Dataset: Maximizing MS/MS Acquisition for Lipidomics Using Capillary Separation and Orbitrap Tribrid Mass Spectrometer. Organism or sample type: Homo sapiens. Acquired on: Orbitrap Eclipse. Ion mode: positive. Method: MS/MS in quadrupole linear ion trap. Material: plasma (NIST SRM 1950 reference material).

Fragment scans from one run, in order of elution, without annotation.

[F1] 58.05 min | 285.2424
54.9360 = 18; 56.8931 = 36; 62.9410 = 20; 71.0130 = 13; 85.0630 = 19
87.9820 = 55; 89.0780 = 42; 131.9611 = 15; 133.9941 = 14; 142.0420 = 71
143.0400 = 70; 144.0361 = 67; 159.8960 = 100; 160.9000 = 20; 169.9161 = 24
171.9580 = 16; 213.8960 = 14; 216.0230 = 56; 244.0700 = 19; 266.9700 = 17
269.0660 = 69; 271.1860 = 19

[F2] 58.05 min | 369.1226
71.0651 = 18; 72.9781 = 81; 74.0470 = 22; 91.0310 = 87; 91.9790 = 20
101.0151 = 38; 102.0250 = 15; 111.0650 = 58; 111.9721 = 19; 129.0600 = 93
130.0211 = 31; 147.1060 = 45; 148.1660 = 18; 148.9860 = 17; 149.9850 = 14
166.9671 = 16; 269.9281 = 12; 284.9661 = 46; 286.0090 = 100; 300.0440 = 14
301.8660 = 16; 356.0970 = 76

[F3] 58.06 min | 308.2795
56.9580 = 11; 58.9710 = 100; 81.0710 = 3; 85.0270 = 3; 95.1080 = 3
109.0050 = 3; 117.1281 = 11; 137.1081 = 3; 170.9481 = 4; 175.1160 = 3
192.9970 = 3; 265.0840 = 2; 273.1380 = 3; 291.3560 = 4

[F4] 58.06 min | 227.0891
54.9170 = 100; 56.9660 = 4; 69.0170 = 3; 73.0020 = 20; 81.0410 = 2
83.0061 = 50; 85.0590 = 3; 95.0220 = 4; 97.0721 = 2; 120.0330 = 3
121.0550 = 3; 123.1420 = 3; 125.0090 = 2; 148.9810 = 3; 209.0870 = 6

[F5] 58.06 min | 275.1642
56.9050 = 41; 69.0571 = 22; 71.0731 = 38; 95.0280 = 50; 96.9971 = 38
105.0030 = 53; 107.0000 = 22; 123.1061 = 38; 133.0210 = 40; 144.9931 = 32
147.1420 = 28; 149.0120 = 41; 151.1021 = 33; 157.1210 = 25; 159.1471 = 25
187.0420 = 24; 190.9431 = 20; 196.9411 = 29; 203.0940 = 24; 205.1960 = 24
217.1151 = 50; 257.2060 = 100

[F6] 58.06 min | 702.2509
151.1170 = 17; 221.0460 = 42; 223.0881 = 36; 224.7921 = 19; 225.2100 = 24
227.0571 = 34; 230.9260 = 22; 239.1680 = 37; 240.1000 = 29; 241.0470 = 100
295.1651 = 30; 299.1370 = 26; 300.9400 = 17; 355.1020 = 18; 356.8700 = 46
370.3560 = 17; 371.1911 = 35; 554.4971 = 17; 569.1080 = 15; 591.5040 = 15
641.9410 = 16; 652.6510 = 27

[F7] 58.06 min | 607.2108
149.0270 = 13; 167.0591 = 36; 168.0391 = 16; 221.0001 = 36; 222.0820 = 26
224.9691 = 47; 225.8911 = 35; 227.0070 = 17; 239.0110 = 100; 240.0040 = 43
277.1300 = 20; 294.7800 = 19; 295.1930 = 27; 295.9490 = 22; 299.1010 = 34
300.1470 = 63; 370.0240 = 11; 460.2730 = 14; 463.3610 = 15; 472.8750 = 17
549.1280 = 14; 551.3940 = 14

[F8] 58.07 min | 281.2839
56.8910 = 48; 69.0460 = 32; 71.0920 = 17; 72.9670 = 52; 81.0490 = 25
82.9900 = 18; 85.0880 = 20; 90.9731 = 45; 95.0971 = 17; 97.0620 = 12
108.9410 = 21; 111.0520 = 13; 123.1011 = 21; 126.9730 = 10; 132.9930 = 12
149.0041 = 23; 150.0580 = 26; 151.0110 = 33; 239.1830 = 13; 263.2121 = 16
264.9861 = 50; 266.9900 = 100

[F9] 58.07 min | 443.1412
56.9390 = 7; 71.0240 = 11; 121.1010 = 5; 139.0520 = 14; 149.0360 = 3
167.0180 = 3; 185.0780 = 28; 203.1431 = 100; 203.7650 = 3; 238.9771 = 3
240.0170 = 3; 315.2291 = 3

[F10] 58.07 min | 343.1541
56.8990 = 19; 69.0630 = 11; 72.9080 = 48; 74.0010 = 12; 74.9360 = 14
80.9721 = 6; 83.0470 = 11; 91.0100 = 57; 91.9521 = 11; 93.0440 = 15
101.0210 = 13; 105.1340 = 65; 123.1471 = 11; 162.9680 = 100; 201.8410 = 6
202.1571 = 12; 215.0591 = 12; 220.0261 = 22; 243.1170 = 9; 301.0940 = 7
325.2200 = 14; 327.0390 = 36

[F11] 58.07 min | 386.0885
73.0021 = 21; 91.0550 = 31; 99.0720 = 9; 148.9800 = 21; 150.0251 = 12
166.9971 = 18; 167.9410 = 14; 218.9301 = 34; 221.1710 = 26; 222.1180 = 53
225.0880 = 93; 226.0480 = 100; 226.9400 = 20; 227.8761 = 24; 239.1140 = 43
240.0331 = 75; 244.9800 = 30; 262.9481 = 24; 294.9910 = 10; 295.9920 = 26
299.1730 = 14; 299.9380 = 21

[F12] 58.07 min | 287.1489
54.9510 = 15; 56.9400 = 17; 62.9410 = 17; 68.9920 = 48; 72.8981 = 10
99.0130 = 100; 111.0990 = 33; 113.1020 = 11; 125.0360 = 16; 149.0311 = 9
158.9880 = 12; 161.0320 = 22; 161.9780 = 47; 171.9140 = 30; 173.0590 = 9
174.9800 = 11; 213.0280 = 9; 217.9110 = 39; 241.0240 = 11; 263.8581 = 10
269.1680 = 34; 270.8810 = 17

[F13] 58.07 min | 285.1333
56.9700 = 31; 62.9990 = 21; 71.0280 = 13; 81.0090 = 11; 85.0311 = 17
88.0040 = 21; 99.0060 = 49; 109.0070 = 12; 125.0620 = 22; 141.9661 = 28
143.0350 = 16; 144.0520 = 29; 159.8730 = 59; 161.0560 = 12; 170.2090 = 14
172.0741 = 16; 214.0350 = 11; 215.8730 = 46; 234.0120 = 16; 243.0881 = 14
269.0301 = 100; 270.8890 = 24

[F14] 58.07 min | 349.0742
56.9280 = 16; 82.9630 = 4; 98.8960 = 3; 100.9441 = 4; 109.1460 = 5
113.0501 = 5; 121.1191 = 3; 145.8760 = 3; 146.9830 = 55; 149.0160 = 22
199.0690 = 4; 227.0590 = 5; 229.0121 = 100; 230.8020 = 5; 231.1750 = 7
238.8880 = 4; 267.9731 = 3; 270.9420 = 6; 271.7881 = 5; 306.8060 = 3
330.8150 = 3; 331.1220 = 14

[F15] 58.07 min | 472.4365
86.0790 = 100; 100.9820 = 62; 145.8401 = 34; 164.8410 = 31; 167.0161 = 44
210.0160 = 35; 230.8991 = 50; 248.7460 = 39; 258.2550 = 43; 307.2261 = 32
320.2590 = 64; 328.1501 = 43; 331.7820 = 61; 333.0720 = 66; 352.9060 = 48
360.0941 = 55; 365.3310 = 49; 404.4281 = 32; 411.6690 = 38; 419.7071 = 53
443.0090 = 40; 454.1201 = 40

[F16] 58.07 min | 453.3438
91.0590 = 30; 100.1381 = 46; 101.9880 = 22; 119.9060 = 37; 164.9180 = 35
209.0941 = 30; 210.1361 = 87; 213.7850 = 23; 218.7671 = 35; 234.1480 = 27
273.0251 = 18; 287.8680 = 24; 288.1830 = 36; 299.0181 = 38; 317.0720 = 25
327.2160 = 19; 336.2220 = 100; 369.0170 = 31; 411.1860 = 23; 435.2090 = 86
435.7250 = 46; 440.2050 = 20

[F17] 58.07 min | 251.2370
57.0191 = 11; 58.9921 = 100; 69.0721 = 2; 77.0430 = 2; 95.1071 = 13
98.9380 = 22; 105.0591 = 4; 111.1310 = 2; 120.0411 = 13; 121.0630 = 4
123.0370 = 4; 148.9640 = 30; 151.1230 = 2; 153.0090 = 7; 174.9870 = 4
177.0550 = 4; 187.0460 = 2; 191.1790 = 3; 195.0990 = 5; 205.0970 = 5
227.9511 = 3; 233.1130 = 13

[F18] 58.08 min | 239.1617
56.9941 = 19; 58.9650 = 10; 71.9561 = 11; 72.9410 = 23; 82.9941 = 11
89.0370 = 35; 90.9690 = 49; 123.9860 = 23; 135.1060 = 15; 138.1300 = 9
145.0681 = 9; 153.9980 = 16; 158.0001 = 21; 163.1051 = 17; 168.2130 = 14
169.0110 = 9; 195.1751 = 12; 197.0420 = 11; 197.8340 = 10; 212.2510 = 12
217.0840 = 9; 222.0340 = 100

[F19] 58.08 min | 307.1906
57.0340 = 13; 59.0420 = 20; 85.0631 = 8; 98.9710 = 20; 108.9780 = 9
110.9930 = 6; 115.1451 = 10; 121.0710 = 100; 145.1751 = 10; 148.9271 = 15
158.9440 = 6; 161.1351 = 7; 163.0030 = 12; 165.1500 = 9; 211.2150 = 7
212.9840 = 32; 219.1031 = 9; 220.8871 = 7; 251.0930 = 14; 272.2710 = 7
288.9360 = 10; 289.2420 = 8

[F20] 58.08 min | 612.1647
73.0870 = 11; 91.0711 = 10; 149.1571 = 5; 166.9601 = 5; 220.9200 = 22
223.0380 = 20; 232.8801 = 5; 239.1340 = 7; 241.0441 = 10; 281.2541 = 8
287.0190 = 13; 299.1350 = 36; 300.2250 = 5; 301.1151 = 9; 355.0270 = 64
355.9980 = 27; 356.9720 = 100; 373.0001 = 5; 416.9870 = 7; 417.3730 = 8
475.4810 = 5; 505.1381 = 7

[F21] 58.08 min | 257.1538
55.0180 = 32; 56.9261 = 8; 93.9100 = 7; 96.9790 = 6; 110.9801 = 7
113.1060 = 100; 115.9900 = 8; 123.0460 = 7; 123.8350 = 6; 125.1140 = 7
128.9220 = 10; 132.9860 = 8; 146.9121 = 10; 161.9231 = 7; 192.9190 = 11
196.0920 = 8; 198.1781 = 6; 204.1290 = 6; 207.1021 = 12; 216.0030 = 11
217.1521 = 9; 218.1550 = 7

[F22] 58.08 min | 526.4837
90.9860 = 65; 127.9490 = 30; 157.9761 = 70; 212.0700 = 57; 228.2710 = 51
229.0530 = 68; 236.9520 = 56; 244.2590 = 51; 288.2321 = 88; 294.9420 = 56
322.7480 = 46; 350.0470 = 77; 361.4150 = 40; 371.1641 = 31; 419.8690 = 34
423.8340 = 34; 430.7551 = 38; 437.1830 = 29; 439.6860 = 43; 473.2100 = 39
496.7280 = 36; 517.8510 = 100

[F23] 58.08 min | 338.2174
59.0371 = 11; 85.0890 = 12; 86.9920 = 14; 87.9131 = 12; 100.9891 = 100
111.0570 = 17; 125.8730 = 12; 130.9200 = 21; 141.0381 = 13; 171.1871 = 29
175.0640 = 11; 178.9100 = 11; 180.0620 = 11; 181.9551 = 11; 191.0201 = 16
228.8201 = 13; 233.0520 = 13; 238.9360 = 12; 247.1650 = 13; 256.2530 = 13
259.0220 = 13; 320.6671 = 16

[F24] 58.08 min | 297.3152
54.9010 = 26; 56.9910 = 27; 57.9630 = 19; 69.9920 = 22; 73.9870 = 29
75.8740 = 16; 86.9890 = 20; 88.0380 = 18; 91.0290 = 30; 99.0130 = 23
132.9910 = 36; 136.9311 = 20; 163.1530 = 25; 182.0811 = 20; 196.1200 = 31
226.0060 = 75; 226.9841 = 70; 228.0220 = 100; 237.9891 = 37; 256.0611 = 17
279.8781 = 23; 281.9260 = 20

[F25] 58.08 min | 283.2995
55.0220 = 17; 55.9400 = 6; 57.0080 = 3; 82.9521 = 2; 88.0291 = 46
89.0010 = 19; 142.0611 = 97; 143.0970 = 100; 211.1501 = 2; 256.0301 = 3

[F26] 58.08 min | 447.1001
56.9930 = 15; 71.0070 = 18; 73.0390 = 24; 75.0710 = 4; 90.9911 = 21
99.0461 = 35; 99.9990 = 6; 149.0020 = 100; 151.0170 = 4; 166.8911 = 24
223.0970 = 9; 225.0230 = 6; 226.9270 = 6; 326.8810 = 5; 340.8611 = 4
341.9751 = 6; 342.9550 = 19; 358.8081 = 5; 359.2000 = 12; 359.9290 = 19
361.0710 = 73; 362.1691 = 3

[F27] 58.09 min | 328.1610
56.9770 = 6; 68.9951 = 3; 73.0710 = 6; 85.0740 = 5; 90.1251 = 4
90.9870 = 7; 98.8831 = 21; 122.1281 = 4; 142.1030 = 3; 153.0161 = 8
153.9821 = 4; 198.9740 = 3; 209.0150 = 3; 221.0450 = 56; 224.9731 = 30
226.8540 = 5; 230.1900 = 3; 233.1691 = 5; 233.8820 = 5; 238.1730 = 4
239.0750 = 100; 242.9681 = 4

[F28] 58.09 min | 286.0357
56.9580 = 28; 70.9690 = 14; 85.0670 = 24; 85.9740 = 7; 124.9840 = 9
144.9330 = 47; 148.9791 = 9; 160.9700 = 39; 162.9100 = 44; 173.0480 = 8
179.0111 = 9; 181.1140 = 9; 186.1010 = 10; 197.8990 = 7; 215.0431 = 7
217.1111 = 25; 219.1000 = 100; 233.1060 = 9; 235.1390 = 7; 244.9500 = 12
263.0141 = 21; 269.9951 = 12

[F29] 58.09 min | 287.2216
54.9990 = 20; 62.9301 = 9; 69.0200 = 43; 72.8750 = 10; 81.0140 = 10
95.0980 = 8; 97.0160 = 15; 99.0141 = 100; 111.1471 = 50; 123.1610 = 13
124.9950 = 22; 143.0710 = 10; 159.0200 = 11; 160.9410 = 8; 161.8981 = 37
163.0960 = 7; 215.1501 = 11; 218.2040 = 14; 245.9480 = 7; 246.2660 = 8
268.9451 = 26; 269.3030 = 13

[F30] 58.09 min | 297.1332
54.9480 = 24; 56.9790 = 28; 69.0390 = 14; 71.0710 = 14; 73.0000 = 24
75.0850 = 8; 81.0530 = 11; 83.0150 = 12; 85.0900 = 5; 91.0160 = 30
93.0680 = 9; 95.0401 = 7; 97.1010 = 9; 111.1350 = 7; 135.0451 = 6
225.0380 = 37; 226.0230 = 11; 226.9850 = 100; 228.9641 = 17; 279.1871 = 6
281.1170 = 9; 283.0190 = 23
